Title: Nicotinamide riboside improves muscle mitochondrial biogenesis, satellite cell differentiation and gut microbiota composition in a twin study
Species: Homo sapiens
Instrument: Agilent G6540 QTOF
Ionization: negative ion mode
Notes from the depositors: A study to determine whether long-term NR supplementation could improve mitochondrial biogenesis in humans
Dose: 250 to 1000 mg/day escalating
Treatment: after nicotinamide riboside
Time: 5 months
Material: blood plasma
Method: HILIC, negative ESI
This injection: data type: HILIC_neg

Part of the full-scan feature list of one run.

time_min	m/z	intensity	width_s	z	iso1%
6.75	482.996	8.7e2	30	-	-
6.75	348.998	8.1e2	7	-	-
6.76	187.943	9.2e2	7	-	-
6.76	585.002	8.4e2	4	-	-
6.76	506.998	8.4e2	29	-	-
6.77	534.996	9.0e2	13	-	-
6.77	314.990	8.3e2	21	-	-
6.78	418.994	9.1e2	18	-	-
6.78	543.002	8.4e2	5	-	-
6.78	635.001	8.3e2	20	-	-
6.80	384.992	1.0e3	22	-	-
6.80	536.998	8.4e2	6	-	-
6.81	228.995	1.1e3	4	-	-
6.82	472.997	1.1e3	42	-	-
6.82	358.996	1.1e3	24	-	-
6.82	582.997	9.3e2	38	-	-
6.82	480.997	8.5e2	5	-	-
6.82	520.999	8.3e2	27	-	-
6.85	524.991	9.7e2	24	-	-
6.85	681.005	8.6e2	8	-	-
6.86	400.994	9.3e2	6	-	-
6.86	362.989	9.2e2	6	-	-
6.86	432.996	8.6e2	7	-	-
6.86	663.003	8.3e2	18	-	-
6.87	542.996	8.1e2	28	-	-
6.88	246.990	9.6e2	4	-	-
6.88	370.994	9.3e2	24	-	-
6.88	502.998	9.1e2	33	-	-
6.88	645.001	8.7e2	20	-	-
6.88	515.003	8.1e2	12	-	-
6.89	470.994	1.1e3	29	-	-
6.89	699.001	8.1e2	54	-	-
6.90	356.995	1.2e3	33	-	-
6.90	548.996	8.5e2	13	-	-
6.91	455.000	9.5e2	12	-	-
6.91	358.993	9.1e2	6	-	-
6.91	180.990	8.9e2	10	-	-
6.91	468.986	8.2e2	7	-	-
6.92	504.998	9.6e2	15	-	-
6.92	532.989	9.6e2	5	-	-
6.92	480.996	9.1e2	15	-	-
6.92	420.997	8.1e2	4	-	-
6.93	308.994	9.9e2	6	-	-
6.93	404.997	9.7e2	6	-	-
6.93	661.000	9.3e2	28	-	-
6.93	654.998	8.6e2	32	-	-
6.94	416.998	1.1e3	12	-	-
6.94	612.999	9.5e2	27	-	-
6.94	649.006	9.2e2	12	-	-
6.94	584.991	8.8e2	12	-	-
6.95	294.985	1.2e3	28	-	-
6.95	332.997	9.3e2	15	-	-
6.95	280.985	9.0e2	10	-	-
6.95	424.991	8.9e2	10	-	-
6.95	522.995	8.4e2	5	-	-
6.95	442.994	8.2e2	16	-	-
6.95	727.008	8.1e2	12	-	-
6.96	306.998	1.0e3	12	-	-
6.96	486.997	9.2e2	27	-	-
6.96	338.996	8.7e2	6	-	-
6.96	268.057	8.5e2	5	-	-
6.97	404.989	8.2e2	5	-	-
6.98	572.995	1.1e3	15	-	-
6.98	440.996	1.0e3	41	-	-
6.98	490.998	9.6e2	13	-	-
6.98	592.995	9.1e2	7	-	-
6.98	719.003	8.7e2	10	-	-
6.99	456.993	1.0e3	13	-	-
6.99	346.998	8.8e2	17	-	-
6.99	436.995	8.2e2	20	-	-
7.00	488.994	1.1e3	22	-	-
7.00	418.996	8.9e2	12	-	-
7.00	609.000	8.2e2	21	-	-
7.01	376.989	1.1e3	18	-	-
7.01	292.987	8.2e2	22	-	-
7.02	585.002	8.8e2	17	-	-
7.03	354.990	1.2e3	7	-	-
7.03	300.992	1.1e3	20	-	-
7.03	500.992	9.0e2	4	-	-
7.04	250.994	8.1e2	11	-	-
7.05	420.995	8.9e2	23	-	-
7.05	400.989	8.4e2	4	-	-
7.05	597.002	8.1e2	13	-	-
7.06	431.000	1.0e3	13	-	-
7.06	341.000	8.7e2	38	-	-
7.07	392.993	8.6e2	9	-	-
7.08	256.986	9.3e2	18	-	-
7.08	499.001	9.0e2	23	-	-
7.08	394.993	8.6e2	9	-	-
7.08	406.996	8.5e2	11	-	-
7.08	424.989	8.2e2	10	-	-
7.09	422.992	1.0e3	5	-	-
7.09	398.999	9.9e2	6	-	-
7.09	348.994	9.0e2	26	-	-
7.09	504.994	8.8e2	15	-	-
7.09	342.991	8.6e2	4	-	-
7.09	262.995	8.4e2	4	-	-
7.09	426.992	8.3e2	34	-	-
7.10	605.002	8.1e2	12	-	-
7.11	173.105	1.2e3	4	-	-
7.12	326.991	1.3e3	31	-	-
7.12	400.997	1.1e3	7	-	-
7.12	696.999	8.5e2	15	-	-
7.12	444.988	8.4e2	5	-	-
7.12	773.008	8.1e2	34	-	-
7.13	302.988	8.8e2	11	-	-
7.13	565.002	8.3e2	13	-	-
7.14	613.000	8.2e2	17	-	-
7.15	501.000	8.9e2	19	-	-
7.17	446.995	9.3e2	24	-	-
7.17	434.996	9.0e2	18	-	-
7.18	490.993	9.8e2	43	-	-
7.18	466.996	9.5e2	29	-	-
7.18	669.004	8.6e2	20	-	-
7.19	599.000	8.8e2	10	-	-
7.20	406.997	1.1e3	4	-	-
7.20	458.992	8.6e2	39	-	-
7.20	619.001	8.5e2	21	-	-
7.20	563.000	8.3e2	35	-	-
7.20	505.001	8.3e2	6	-	-
7.21	372.995	9.9e2	12	-	-
7.21	468.997	9.6e2	26	-	-
7.21	483.000	9.3e2	9	-	-
7.21	416.997	8.3e2	6	-	-
7.21	506.993	8.1e2	6	-	-
7.21	614.997	8.1e2	4	-	-
7.22	532.997	9.9e2	23	-	-
7.22	228.992	9.5e2	6	-	-
7.22	394.983	8.6e2	3	-	-
7.23	432.996	9.2e2	31	-	-
7.23	300.995	9.1e2	15	-	-
7.23	465.000	8.8e2	26	-	-
7.24	338.994	1.2e3	19	-	-
7.24	540.992	9.7e2	29	-	-
7.24	606.999	8.6e2	21	-	-
7.25	376.994	8.4e2	4	-	-
7.25	476.984	8.2e2	6	-	-
7.26	314.992	1.1e3	18	-	-
7.26	423.001	9.3e2	7	-	-
7.26	485.003	8.7e2	7	-	-
7.26	471.000	8.4e2	9	-	-
7.27	452.996	8.5e2	9	-	-
7.28	368.997	1.1e3	12	-	-
7.28	456.997	1.0e3	17	-	-
7.28	294.984	9.8e2	9	-	-
7.28	633.014	8.6e2	4	-	-
7.28	577.003	8.3e2	9	-	-
7.29	470.993	1.0e3	13	-	-
7.29	352.992	9.1e2	12	-	-
7.29	527.000	8.1e2	24	-	-
7.30	510.999	1.1e3	11	-	-
7.30	268.990	8.8e2	4	-	-
7.30	672.994	8.4e2	12	-	-
7.31	646.998	9.0e2	39	-	-
7.31	390.996	8.7e2	15	-	-
7.31	462.999	8.3e2	12	-	-
7.32	374.994	9.0e2	4	-	-
7.32	515.003	8.6e2	14	-	-
7.33	244.986	1.3e3	33	-	-
7.33	318.989	9.8e2	14	-	-
7.33	294.988	8.6e2	10	-	-
7.34	276.993	1.2e3	53	-	-
7.35	516.996	1.1e3	12	-	-
7.35	488.993	9.2e2	7	-	-
7.36	408.995	1.1e3	61	-	-
7.36	396.994	9.4e2	15	-	-
7.36	572.993	9.2e2	23	-	-
7.37	306.999	9.3e2	35	-	-
7.37	612.991	8.6e2	7	-	-
7.37	350.998	8.3e2	7	-	-
7.39	418.995	9.1e2	21	-	-
7.39	336.993	8.9e2	10	-	-
7.39	414.999	8.3e2	28	-	-
7.40	368.991	9.9e2	13	-	-
7.41	302.989	8.7e2	18	-	-
7.41	715.002	8.4e2	10	-	-
7.41	346.996	8.1e2	12	-	-
7.42	440.997	9.8e2	17	-	-
7.42	424.992	9.3e2	28	-	-
7.42	404.996	8.4e2	5	-	-
7.42	573.003	8.3e2	6	-	-
7.43	244.990	1.0e3	5	-	-
7.43	550.997	9.0e2	27	-	-
7.43	500.998	8.9e2	30	-	-
7.43	416.999	8.3e2	9	-	-
7.43	388.999	8.3e2	10	-	-
7.44	542.999	9.4e2	21	-	-
7.44	600.999	8.9e2	18	-	-
7.46	324.993	9.2e2	10	-	-
7.47	294.984	8.7e2	18	-	-
7.47	631.009	8.6e2	10	-	-
7.49	296.997	9.3e2	20	-	-
7.49	426.992	8.9e2	23	-	-
7.50	300.993	1.0e3	39	-	-
7.50	314.990	1.0e3	23	-	-
7.50	256.990	8.2e2	5	-	-
7.52	274.996	9.9e2	4	-	-
7.52	259.002	8.8e2	9	-	-
7.52	568.996	8.1e2	6	-	-
7.53	386.990	9.7e2	10	-	-
7.53	262.993	8.4e2	20	-	-
7.54	440.996	8.2e2	4	-	-
7.55	324.996	9.4e2	5	-	-
7.59	388.998	8.2e2	12	-	-
7.61	350.989	1.0e3	6	-	-
7.61	458.994	1.0e3	39	-	-
7.61	515.000	9.1e2	13	-	-
7.61	318.989	8.5e2	13	-	-
7.62	276.995	8.9e2	7	-	-
7.62	328.987	8.7e2	2	-	-
7.62	634.997	8.5e2	5	-	-
7.62	600.995	8.2e2	10	-	-
7.63	522.998	9.8e2	26	-	-
7.63	653.000	9.2e2	21	-	-
7.63	546.998	8.7e2	18	-	-
7.64	390.999	1.1e3	26	-	-
7.64	497.000	8.1e2	16	-	-
7.65	695.003	1.1e3	9	-	-
7.65	456.995	9.5e2	28	-	-
7.65	526.995	8.3e2	9	-	-
7.66	697.004	1.2e3	6	-	-
7.66	406.994	1.0e3	37	-	-
7.66	418.995	9.1e2	13	-	-
7.66	566.992	8.3e2	9	-	-
7.66	474.994	8.1e2	17	-	-
7.67	423.000	9.0e2	7	-	-
7.67	444.993	8.6e2	15	-	-
7.67	645.001	8.2e2	5	-	-
7.68	473.000	9.1e2	9	-	-
7.68	452.992	8.6e2	4	-	-
7.68	488.992	8.4e2	10	-	-
7.69	554.999	9.9e2	45	-	-
7.69	597.007	8.8e2	2	-	-
7.69	406.998	8.4e2	12	-	-
7.69	605.001	8.3e2	19	-	-
7.69	354.996	8.1e2	14	-	-
7.70	318.983	1.1e3	7	-	-
7.70	344.988	8.7e2	18	-	-
7.70	416.997	8.7e2	15	-	-
7.71	326.991	1.2e3	43	-	-
7.71	661.000	8.4e2	15	-	-
7.71	588.994	8.3e2	28	-	-
7.71	448.990	8.1e2	9	-	-
7.72	230.988	9.4e2	9	-	-
7.72	250.994	9.3e2	13	-	-
7.72	434.993	8.8e2	11	-	-
7.72	324.996	8.3e2	5	-	-
7.73	482.998	1.0e3	17	-	-
7.73	683.008	8.9e2	12	-	-
7.73	336.989	8.5e2	4	-	-
7.73	701.007	8.3e2	8	-	-
7.74	336.994	1.0e3	9	-	-
7.74	470.995	1.0e3	40	-	-
7.74	382.997	9.1e2	35	-	-
7.74	655.001	8.5e2	10	-	-
7.74	633.002	8.2e2	32	-	-
7.75	244.991	9.4e2	6	-	-
7.76	341.001	1.1e3	6	-	-
7.76	729.002	8.7e2	10	-	-
7.77	516.995	9.8e2	28	-	-
7.77	386.989	9.3e2	12	-	-
7.78	308.998	1.1e3	23	-	-
7.78	350.990	1.1e3	6	-	-
7.78	520.998	8.5e2	12	-	-
7.78	567.003	8.3e2	9	-	-
7.79	186.103	9.8e2	6	-	-
7.79	474.991	8.5e2	10	-	-
7.79	599.002	8.3e2	15	-	-
7.80	324.992	1.1e3	10	-	-
7.80	518.992	1.0e3	4	-	-
7.80	513.001	9.9e2	15	-	-
7.80	504.998	9.3e2	38	-	-
7.80	630.997	8.4e2	5	-	-
7.81	679.005	9.1e2	23	-	-
7.82	396.994	1.1e3	22	-	-
7.83	378.997	8.5e2	18	-	-
7.83	473.003	8.5e2	4	-	-
7.83	392.996	8.2e2	6	-	-
7.84	478.993	9.1e2	15	-	-
7.84	537.005	8.8e2	9	-	-
7.85	432.996	1.0e3	31	-	-
7.86	264.990	1.1e3	4	-	-
7.86	382.996	9.0e2	18	-	-
7.86	412.998	8.6e2	10	-	-
7.87	394.993	8.7e2	4	-	-
7.88	294.985	1.2e3	6	-	-
7.88	556.996	8.9e2	18	-	-
7.88	417.002	8.7e2	4	-	-
7.88	314.992	8.6e2	9	-	-
7.88	422.996	8.5e2	10	-	-
7.88	746.998	8.3e2	17	-	-
7.88	278.992	8.3e2	24	-	-
7.88	602.992	8.1e2	9	-	-
7.89	368.990	9.9e2	5	-	-
7.90	268.986	1.1e3	10	-	-
7.90	532.997	8.8e2	3	-	-
7.93	538.993	8.7e2	13	-	-
7.93	622.997	8.2e2	13	-	-
7.94	336.859	1.2e3	4	-	-
7.94	356.995	1.1e3	14	-	-
7.94	438.997	9.5e2	53	-	-
7.94	692.997	8.1e2	11	-	-
7.95	614.997	9.9e2	13	-	-
7.97	302.990	9.3e2	10	-	-
7.97	462.999	9.2e2	6	-	-
7.97	447.001	9.1e2	2	-	-
7.97	466.997	8.4e2	23	-	-
7.97	552.994	8.4e2	10	-	-
7.98	456.997	9.2e2	7	-	-
7.98	422.998	9.0e2	12	-	-
7.98	606.996	8.7e2	12	-	-
7.98	488.997	8.2e2	6	-	-
7.99	390.999	1.2e3	7	-	-
7.99	338.995	1.0e3	2	-	-
7.99	453.000	9.0e2	8	-	-
7.99	292.991	8.2e2	9	-	-
8.00	384.993	9.6e2	29	-	-
8.00	546.998	8.9e2	7	-	-
8.00	259.000	8.8e2	12	-	-
8.00	526.995	8.4e2	16	-	-
8.00	482.997	8.3e2	9	-	-
8.00	652.990	8.1e2	4	-	-
8.01	454.998	1.0e3	24	-	-
8.01	502.995	9.3e2	6	-	-
8.01	334.993	8.7e2	18	-	-
8.01	468.993	8.2e2	29	-	-
8.01	434.995	8.1e2	10	-	-
8.02	564.997	8.1e2	21	-	-
8.03	256.986	8.4e2	30	-	-
8.03	689.004	8.4e2	10	-	-
8.04	522.995	8.7e2	7	-	-
8.04	695.006	8.1e2	20	-	-
8.05	711.000	9.0e2	10	-	-
8.06	376.989	8.8e2	18	-	-
8.10	408.994	1.1e3	13	-	-
8.11	564.829	1.1e3	4	-	-
8.11	386.991	8.6e2	15	-	-
8.12	668.788	9.0e2	4	-	-
8.12	132.867	8.6e2	28	-	-
8.13	134.865	8.1e2	11	-	-
8.19	308.998	9.7e2	25	-	-
8.19	356.995	9.3e2	13	-	-
8.20	368.989	1.0e3	10	-	-
8.22	384.992	9.8e2	4	-	-
8.24	605.005	8.6e2	9	-	-
8.25	461.000	8.5e2	5	-	-
8.27	586.999	8.2e2	4	-	-
8.28	652.996	8.8e2	4	-	-
8.31	430.995	8.3e2	9	-	-
8.32	744.999	9.8e2	15	-	-
8.33	452.996	8.5e2	20	-	-
8.33	406.995	8.1e2	23	-	-
8.35	374.991	1.0e3	43	-	-
8.35	487.002	9.2e2	28	-	-
8.35	341.001	8.4e2	17	-	-
8.36	401.001	9.2e2	4	-	-
8.37	350.992	9.5e2	15	-	-
8.38	669.001	9.1e2	6	-	-
8.39	470.995	9.4e2	15	-	-
8.40	306.999	1.1e3	5	-	-
8.40	368.994	8.2e2	12	-	-
8.41	358.994	9.8e2	6	-	-
8.41	540.997	8.2e2	19	-	-
8.42	268.987	1.0e3	35	-	-
8.44	604.994	8.3e2	6	-	-
8.45	356.994	9.0e2	7	-	-
8.45	472.998	8.4e2	39	-	-
8.45	236.979	8.4e2	4	-	-
8.45	518.995	8.3e2	10	-	-
8.45	302.986	8.2e2	4	-	-
8.46	391.000	9.6e2	9	-	-
8.46	564.994	8.5e2	5	-	-
8.46	508.994	8.5e2	28	-	-
8.46	606.998	8.1e2	18	-	-
8.49	338.992	8.4e2	10	-	-
8.50	296.997	9.1e2	14	-	-
8.50	476.998	8.5e2	10	-	-
8.51	408.989	8.1e2	5	-	-
8.52	586.999	9.7e2	15	-	-
8.53	334.995	9.6e2	12	-	-
8.53	250.998	8.5e2	4	-	-
8.53	701.004	8.3e2	27	-	-
8.54	434.995	8.5e2	6	-	-
8.55	324.993	1.0e3	21	-	-
8.56	276.991	1.3e3	9	-	-
8.56	550.998	8.6e2	17	-	-
8.56	256.987	8.2e2	11	-	-
8.57	440.999	9.8e2	12	-	-
8.57	455.000	8.8e2	4	-	-
8.57	502.998	8.1e2	29	-	-
8.58	420.995	9.0e2	60	-	-
8.58	268.990	8.2e2	6	-	-
8.59	309.001	9.8e2	2	-	-
8.59	438.994	8.1e2	9	-	-
8.60	356.997	1.2e3	4	-	-
8.60	386.993	1.1e3	6	-	-
8.60	522.998	1.1e3	23	-	-
8.60	294.987	1.0e3	14	-	-
8.60	300.991	9.3e2	4	-	-
8.60	458.995	8.9e2	2	-	-
